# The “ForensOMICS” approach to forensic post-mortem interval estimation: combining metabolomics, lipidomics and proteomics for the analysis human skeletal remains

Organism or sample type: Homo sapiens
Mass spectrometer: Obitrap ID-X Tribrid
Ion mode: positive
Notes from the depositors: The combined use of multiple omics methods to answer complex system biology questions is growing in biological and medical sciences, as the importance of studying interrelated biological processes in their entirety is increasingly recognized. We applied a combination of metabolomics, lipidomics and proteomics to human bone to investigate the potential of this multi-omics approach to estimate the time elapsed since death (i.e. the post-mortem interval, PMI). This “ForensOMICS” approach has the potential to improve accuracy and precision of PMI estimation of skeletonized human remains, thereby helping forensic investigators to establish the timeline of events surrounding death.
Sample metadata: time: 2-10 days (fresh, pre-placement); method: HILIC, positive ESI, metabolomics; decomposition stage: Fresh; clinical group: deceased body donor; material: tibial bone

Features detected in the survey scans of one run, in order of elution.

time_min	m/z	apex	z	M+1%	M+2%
0.02	173.4598	8.2e4	-	-	-
0.05	708.5092	9.8e4	1	53	-
0.14	173.4618	1.6e5	-	-	-
0.24	173.4592	1.4e5	-	-	-
0.29	511.3258	1.1e5	-	-	-
0.29	597.7487	7.3e4	-	-	-
0.30	734.5187	1.5e5	-	-	-
0.30	508.3239	1.4e5	-	-	-
0.30	536.4014	7.6e4	-	-	-
0.30	646.9681	6.7e4	-	-	-
0.30	636.4431	6.6e4	-	-	-
0.30	464.6326	6.4e4	-	-	-
0.38	173.4615	1.5e5	-	-	-
0.40	173.4631	8.7e4	-	-	-
0.65	173.4610	2.5e5	-	-	-
0.72	173.4581	8.3e4	-	-	-
0.72	651.4540	6.7e4	-	-	-
0.73	173.4622	1.1e5	-	-	-
0.74	479.3080	9.5e4	-	-	-
0.84	597.0445	6.5e4	-	-	-
0.85	144.9816	3.5e5	-	-	-
0.85	524.7067	7.8e4	-	-	-
0.91	173.4614	2.1e5	-	-	-
0.91	666.4199	7.4e4	-	-	-
0.91	625.7263	6.9e4	-	-	-
1.02	173.4594	1.1e5	-	-	-
1.03	651.1192	9.4e4	-	-	-
1.14	511.3257	7.7e4	-	-	-
1.15	173.4620	1.1e5	-	-	-
1.19	464.2982	7.3e4	-	-	-
1.24	173.4595	1.4e5	-	-	-
1.31	524.3724	7.2e4	-	-	-
1.35	173.4598	1.0e5	-	-	-
1.39	305.1560	6.7e4	-	-	-
1.43	145.0966	3.1e5	-	-	-
1.45	328.2317	1.5e5	-	-	-
1.45	372.2585	1.4e5	-	-	-
1.45	284.2057	9.8e4	-	-	-
1.45	416.2844	8.7e4	-	-	-
1.45	993.7453	7.1e4	1	38	-
1.45	460.3104	6.9e4	-	-	-
1.45	139.1224	6.2e4	-	-	-
1.50	651.4818	6.2e4	-	-	-
1.51	668.0718	6.1e4	-	-	-
1.60	752.4041	2.6e5	-	-	-
1.60	832.2373	1.9e5	-	-	-
1.60	687.1992	1.4e5	-	-	-
1.60	908.2548	8.4e4	-	-	-
1.60	523.6672	8.2e4	-	-	-
1.60	491.2908	6.9e4	-	-	-
1.62	782.6469	1.3e5	-	-	-
1.62	906.2562	7.6e4	1	80	-
1.62	779.5819	6.3e4	-	-	-
1.63	736.5403	3.7e5	1	58	16
1.63	758.2191	3.4e5	1	62	52
1.63	586.4363	3.2e5	-	-	-
1.63	792.6027	2.7e5	1	46	-
1.63	934.6367	2.5e5	1	77	25
1.63	631.4941	2.1e5	-	-	-
1.63	753.4065	1.6e5	-	-	-
1.63	833.2388	1.3e5	1	75	-
1.63	868.6438	1.1e5	2	63	-
1.63	754.6144	1.0e5	-	-	-
1.63	750.5195	9.8e4	-	-	-
1.63	644.4900	9.3e4	-	-	-
1.63	737.5004	8.2e4	-	-	-
1.63	709.3771	8.1e4	-	-	-
1.63	810.6020	8.0e4	-	-	-
1.64	643.1478	8.8e4	-	-	-
1.66	770.6334	2.6e5	1	41	-
1.66	726.6072	1.7e5	1	58	-
1.66	522.4352	1.7e5	-	-	-
1.66	858.6856	1.5e5	-	-	-
1.66	682.5801	1.4e5	-	-	-
1.66	473.3168	1.4e5	-	-	-
1.66	419.0356	1.3e5	-	-	-
1.66	672.5005	1.1e5	-	-	-
1.66	902.7132	1.1e5	-	-	-
1.66	784.6521	1.1e5	-	-	-
1.66	918.8078	1.1e5	-	-	-
1.66	519.3722	1.0e5	-	-	-
1.66	580.4769	1.0e5	-	-	-
1.66	638.5534	8.6e4	-	-	-
1.66	594.5249	8.1e4	-	-	-
1.66	781.5818	6.7e4	-	-	-
1.67	403.2321	3.7e5	-	-	-
1.67	522.4711	3.7e5	1	34	-
1.67	726.5708	3.4e5	1	35	-
1.67	478.4454	3.1e5	-	-	-
1.67	682.5442	2.9e5	1	38	-
1.67	536.4868	2.8e5	-	-	-
1.67	698.5400	2.5e5	-	-	-
1.67	638.5185	2.5e5	1	26	-
1.67	610.4875	2.2e5	-	-	-
1.67	814.6594	2.1e5	1	47	-
1.67	566.4605	2.1e5	-	-	-
1.67	478.4096	1.9e5	-	-	-
1.67	406.3884	1.8e5	-	-	-
1.67	624.5034	1.7e5	-	-	-
1.67	890.7770	1.7e5	1	81	-
1.67	594.4920	1.7e5	1	50	-
1.67	371.1007	1.6e5	-	-	-
1.67	893.7960	1.6e5	-	-	-
1.67	531.4067	1.5e5	-	-	-
1.67	892.7909	1.5e5	-	-	-
1.67	550.4658	1.5e5	-	-	-
1.67	808.6637	1.4e5	-	-	-
1.67	398.2315	1.4e5	-	-	-
1.67	796.6261	1.3e5	-	-	-
1.67	491.4291	1.3e5	-	-	-
1.67	518.3692	1.3e5	-	-	-
1.67	629.4637	1.2e5	-	-	-
1.67	554.1739	1.2e5	-	-	-
1.67	540.4723	1.2e5	-	-	-
1.67	565.5654	1.2e5	-	-	-
1.67	906.7708	1.1e5	-	-	-
1.67	780.6317	1.1e5	-	-	-
1.67	916.7926	1.1e5	-	-	-
1.67	474.3123	1.0e5	-	-	-
1.67	919.8118	1.0e5	-	-	-
1.67	862.7455	9.6e4	-	-	-
1.67	172.1148	9.5e4	-	-	-
1.67	668.5319	9.0e4	-	-	-
1.67	508.4200	8.9e4	-	-	-
1.67	712.5560	8.9e4	-	-	-
1.67	888.7609	8.7e4	-	-	-
1.67	783.6511	8.1e4	-	-	-
1.67	475.2957	2.7e5	-	-	-
1.67	308.0425	1.9e5	-	-	-
1.67	310.0406	7.3e4	-	-	-
1.68	902.6737	3.9e5	1	38	-
1.68	403.3774	3.8e5	1	30	-
1.68	587.4461	3.8e5	-	-	-
1.68	830.6540	3.7e5	1	46	-
1.68	814.6220	3.4e5	1	46	-
1.68	770.5964	3.2e5	1	51	-
1.68	529.4061	3.2e5	-	-	-
1.68	844.6687	3.2e5	1	51	-
1.68	858.6476	3.2e5	1	44	-
1.68	645.4904	3.0e5	-	-	-
1.68	888.6950	2.8e5	1	36	-
1.68	693.4527	2.5e5	1	51	-
1.68	389.3619	2.4e5	-	-	-
1.68	654.5139	2.0e5	1	37	-
1.68	455.3699	1.9e5	-	-	-
1.68	702.5123	1.7e5	-	-	-
1.68	846.7515	1.6e5	1	70	-
1.68	820.7359	1.4e5	-	-	-
1.68	149.0227	1.3e5	-	-	-
1.68	932.7207	1.2e5	-	-	-
1.68	719.4679	1.2e5	-	-	-
1.68	679.4379	1.1e5	-	-	-
1.68	369.1246	1.1e5	-	-	-
1.68	898.7808	9.5e4	-	-	-
1.68	824.6579	8.8e4	-	-	-
1.68	251.9800	8.6e4	-	-	-
1.68	537.5337	7.9e4	-	-	-
1.69	485.3802	3.8e5	-	-	-
1.69	786.5905	3.3e5	1	33	-
1.69	405.3566	3.1e5	-	-	-
1.69	716.5257	3.1e5	-	-	-
1.69	441.3544	3.0e5	-	-	-
1.69	447.4034	2.7e5	-	-	-
1.69	742.5653	2.4e5	1	33	-
1.69	830.6169	2.4e5	1	44	-
1.69	848.7663	2.3e5	1	55	-
1.69	758.5961	2.2e5	1	50	-
1.69	918.6682	2.0e5	-	-	-
1.69	872.7675	1.7e5	1	55	-
1.69	549.3739	1.4e5	-	-	-
1.69	900.7976	1.4e5	1	74	-
1.69	874.6804	1.3e5	1	80	-
1.69	397.3287	1.2e5	-	-	-
1.69	444.3783	1.2e5	-	-	-
1.69	504.3836	1.1e5	-	-	-
1.69	523.3595	1.1e5	-	-	-
1.69	875.6452	1.1e5	-	-	-
1.69	846.6483	1.1e5	-	-	-
1.69	492.4611	8.2e4	-	-	-
1.70	518.4035	3.3e5	1	47	-
1.70	946.7000	2.4e5	1	55	-
1.70	990.7261	2.4e5	1	56	-
1.70	226.1793	1.9e5	-	-	-
1.70	580.5128	1.8e5	1	41	-
1.70	423.3864	1.1e5	-	-	-
1.70	483.3676	1.1e5	-	-	-
1.70	509.3816	1.1e5	-	-	-
1.70	244.1898	9.4e4	-	-	-
1.70	699.5439	6.8e4	-	-	-
1.71	211.1086	3.4e5	-	-	-
1.71	548.4061	3.2e5	2	68	-
1.71	700.4970	3.1e5	1	50	-
1.71	516.3878	2.5e5	1	30	-
1.71	675.6735	2.3e5	-	-	-
1.71	876.7953	2.0e5	-	-	-
1.71	672.4663	1.9e5	1	37	-
1.71	155.0461	1.7e5	-	-	-
1.71	526.8947	1.5e5	-	-	-
1.71	727.5343	1.2e5	-	-	-
1.71	802.6222	1.2e5	-	-	-
1.71	728.4918	9.3e4	-	-	-
1.71	633.4625	8.1e4	-	-	-
1.72	962.6952	2.9e5	-	-	-
1.72	337.1997	2.6e5	-	-	-
1.72	534.3900	2.5e5	2	59	-
1.72	874.6420	2.3e5	-	-	-
1.72	354.3357	2.3e5	-	-	-
1.72	618.4185	2.2e5	-	-	-
1.72	646.4505	2.0e5	-	-	-
1.72	490.3705	1.7e5	-	-	-
1.72	654.4744	1.7e5	-	-	-
1.72	408.3312	1.6e5	-	-	-
1.72	902.8123	1.5e5	-	-	-
1.72	463.3978	1.5e5	-	-	-
1.72	507.3662	1.5e5	-	-	-
1.72	209.1528	1.4e5	-	-	-
1.72	340.2507	1.4e5	-	-	-
1.72	449.3824	1.2e5	-	-	-
1.72	293.1736	1.2e5	-	-	-
1.72	370.2945	1.1e5	-	-	-
1.72	173.1318	1.1e5	-	-	-
1.73	422.3831	3.6e5	-	-	-
1.73	383.2680	3.2e5	-	-	-
1.73	391.3411	3.1e5	1	28	-
1.73	598.4867	2.4e5	1	39	-
1.73	744.5231	1.2e5	-	-	-
1.73	919.6717	1.1e5	-	-	-
1.73	351.1792	1.0e5	-	-	-
1.73	323.2105	1.0e5	-	-	-
1.73	133.1006	9.9e4	-	-	-
1.73	642.5129	9.0e4	-	-	-
1.73	685.4752	7.0e4	-	-	-
1.73	756.5276	6.5e4	-	-	-
1.74	636.4582	3.0e5	-	-	-
1.74	556.4032	2.6e5	2	106	-
1.74	352.3201	2.4e5	-	-	-
1.74	512.3776	1.9e5	2	73	-
1.74	600.4289	1.8e5	-	-	-
1.74	340.2835	1.3e5	-	-	-
1.74	688.4186	9.7e4	-	-	-
1.74	305.2674	9.5e4	-	-	-
1.75	592.4319	3.3e5	2	81	-
1.75	632.4345	2.4e5	-	-	-
1.75	730.5067	2.1e5	1	40	-
1.75	614.9467	2.1e5	-	-	-
1.75	732.4456	1.6e5	-	-	-
1.75	716.4911	1.1e5	-	-	-
1.75	777.4739	9.6e4	-	-	-
1.75	560.4140	9.2e4	-	-	-
1.76	626.4420	3.3e5	-	-	-
1.76	578.9179	1.5e5	-	-	-
1.76	300.1996	1.3e5	-	-	-
1.77	609.4153	3.3e5	1	30	-
1.77	336.3245	2.6e5	-	-	-
1.77	636.9598	2.4e5	-	-	-
1.77	157.0489	1.3e5	-	-	-
1.77	640.4574	1.2e5	-	-	-
1.78	622.4421	2.6e5	2	62	-
1.78	421.3512	2.2e5	-	-	-
1.78	776.4708	2.1e5	-	-	-
1.78	307.2466	1.9e5	-	-	-
1.78	502.3726	1.7e5	-	-	-
1.78	305.1486	1.6e5	-	-	-
1.78	600.9312	1.6e5	-	-	-
1.78	277.1271	1.5e5	-	-	-
1.78	352.3049	1.0e5	-	-	-
1.78	525.3765	8.0e4	-	-	-
1.78	642.4369	7.8e4	-	-	-
1.79	658.4724	3.9e5	2	79	-
1.79	628.3820	3.4e5	1	35	-
1.79	396.3310	3.0e5	-	-	-
1.79	820.4972	2.9e5	1	54	-
1.79	644.4558	2.5e5	2	64	-
1.79	680.9863	2.4e5	-	-	-
1.79	452.3571	2.4e5	-	-	-
1.79	400.2714	2.3e5	-	-	-
1.79	356.2455	2.1e5	-	-	-
1.79	303.2308	1.9e5	-	-	-
1.79	496.3831	1.9e5	-	-	-
1.79	262.2730	1.9e5	-	-	-
1.79	354.2627	1.6e5	-	-	-
1.79	173.1528	1.5e5	-	-	-
1.79	345.2406	1.4e5	-	-	-
1.79	303.2881	1.4e5	-	-	-
1.79	458.3466	1.2e5	-	-	-
1.79	400.3048	1.2e5	-	-	-
1.79	590.3877	1.2e5	-	-	-
1.79	335.2781	1.1e5	-	-	-
1.79	294.2133	1.1e5	-	-	-
1.79	604.4032	1.1e5	-	-	-
1.79	291.2518	8.7e4	-	-	-
1.80	628.4971	3.9e5	1	40	-
1.80	309.2048	3.8e5	-	-	-
1.80	761.4641	3.4e5	-	-	-
1.80	724.5103	3.1e5	2	76	-
1.80	702.4978	3.1e5	-	-	-
1.80	320.3147	3.1e5	-	-	-
1.80	805.4899	3.1e5	-	-	-
1.80	908.5479	3.1e5	1	53	-
1.80	952.5742	2.7e5	-	-	-
1.80	488.3568	2.7e5	-	-	-
1.80	864.5229	2.6e5	1	61	-
1.80	628.4614	2.4e5	-	-	-
1.80	546.3982	2.4e5	-	-	-
1.80	540.4089	2.3e5	-	-	-
1.80	590.4246	2.3e5	-	-	-
1.80	746.5241	2.1e5	2	94	-
1.80	710.4946	2.1e5	-	-	-
1.80	444.3310	2.0e5	-	-	-
1.80	407.3357	2.0e5	-	-	-
1.80	358.2942	1.9e5	-	-	-
1.80	321.2412	1.8e5	-	-	-
1.80	369.2295	1.7e5	-	-	-
1.80	410.3461	1.3e5	-	-	-
1.80	383.2451	1.2e5	-	-	-
1.80	454.3729	1.2e5	-	-	-
1.80	655.4365	1.2e5	-	-	-
1.80	576.3724	1.2e5	-	-	-
1.80	158.1533	1.1e5	-	-	-
1.80	586.3400	8.3e4	-	-	-
1.81	526.3932	3.8e5	-	-	-
1.81	672.5237	3.6e5	-	-	-
1.81	634.4502	2.8e5	-	-	-
1.81	666.4679	2.6e5	2	72	-
1.81	532.3826	2.5e5	-	-	-
1.81	151.0958	2.4e5	-	-	-
1.81	672.4887	2.2e5	-	-	-
1.81	716.5498	2.2e5	-	-	-
1.81	312.2521	2.1e5	-	-	-
1.81	313.2361	1.8e5	-	-	-
1.81	356.2785	1.6e5	-	-	-
1.81	289.1432	1.1e5	-	-	-
1.81	438.3414	1.1e5	-	-	-
1.81	100.6339	8.9e4	-	-	-
1.81	100.6325	8.5e4	-	-	-
1.81	289.2725	3.1e5	-	-	-
1.81	768.5349	1.9e5	2	61	-
1.81	195.1371	1.5e5	-	-	-
1.81	664.4594	1.2e5	-	-	-
1.81	107.0697	7.8e4	-	-	-
1.82	297.2411	3.6e5	-	-	-
1.82	315.1941	3.3e5	-	-	-
1.82	453.4150	3.1e5	-	-	-
1.82	378.3571	2.8e5	-	-	-
1.82	996.5996	2.5e5	1	74	-
1.82	760.5755	2.2e5	-	-	-
1.82	716.5135	1.9e5	-	-	-
1.82	732.5085	1.7e5	-	-	-
1.82	293.1948	1.7e5	-	-	-
1.82	370.2579	1.6e5	-	-	-
1.82	489.3599	1.3e5	-	-	-
1.82	110.3062	9.5e4	-	-	-
1.83	907.6979	3.8e5	-	-	-
1.83	576.4083	3.0e5	-	-	-
1.83	722.5023	2.6e5	-	-	-
1.83	848.6268	2.6e5	-	-	-
1.83	893.5416	2.2e5	-	-	-
1.83	524.3196	1.9e5	-	-	-
1.83	541.4169	1.9e5	-	-	-
1.83	100.5225	1.8e5	-	-	-
1.83	192.1376	1.7e5	-	-	-
1.83	329.0037	1.6e5	-	-	-
1.83	100.5206	1.6e5	-	-	-
1.83	399.2390	1.6e5	-	-	-
1.83	105.4144	1.3e5	-	-	-
1.83	105.4125	1.2e5	-	-	-
1.84	434.2736	1.3e5	-	-	-
1.85	650.9659	3.5e5	-	-	-
1.85	319.2255	3.1e5	-	-	-
1.85	342.2630	2.6e5	-	-	-
1.85	291.1943	2.2e5	-	-	-
1.85	678.4760	2.1e5	-	-	-
1.85	879.6680	1.9e5	-	-	-
1.85	431.2857	1.9e5	-	-	-
1.85	421.2224	1.7e5	-	-	-
1.85	470.8642	1.7e5	-	-	-
1.85	543.3957	1.6e5	-	-	-
1.85	110.3043	9.9e4	-	-	-
1.86	484.8796	3.3e5	-	-	-
1.86	670.4149	2.6e5	-	-	-
1.86	529.4076	2.4e5	-	-	-
1.86	568.3465	1.7e5	-	-	-
1.86	269.2101	1.6e5	-	-	-
1.86	372.2737	8.4e4	-	-	-
1.87	661.4862	2.8e5	-	-	-
1.87	337.2359	2.1e5	-	-	-
1.87	493.3782	1.1e5	-	-	-
1.88	460.8464	3.4e5	2	64	-
1.88	551.3434	1.2e5	-	-	-
1.89	936.5643	3.9e5	1	50	-
1.89	732.5439	2.9e5	-	-	-
1.89	573.8581	1.6e5	-	-	-
1.89	625.4570	1.3e5	-	-	-
1.89	466.4089	1.2e5	-	-	-
1.89	766.5286	1.0e5	-	-	-
1.89	533.3530	8.4e4	-	-	-
1.89	102.2997	6.9e4	-	-	-
1.90	499.3127	3.6e5	-	-	-
1.90	612.3723	3.3e5	-	-	-
1.90	790.5855	2.9e5	-	-	-
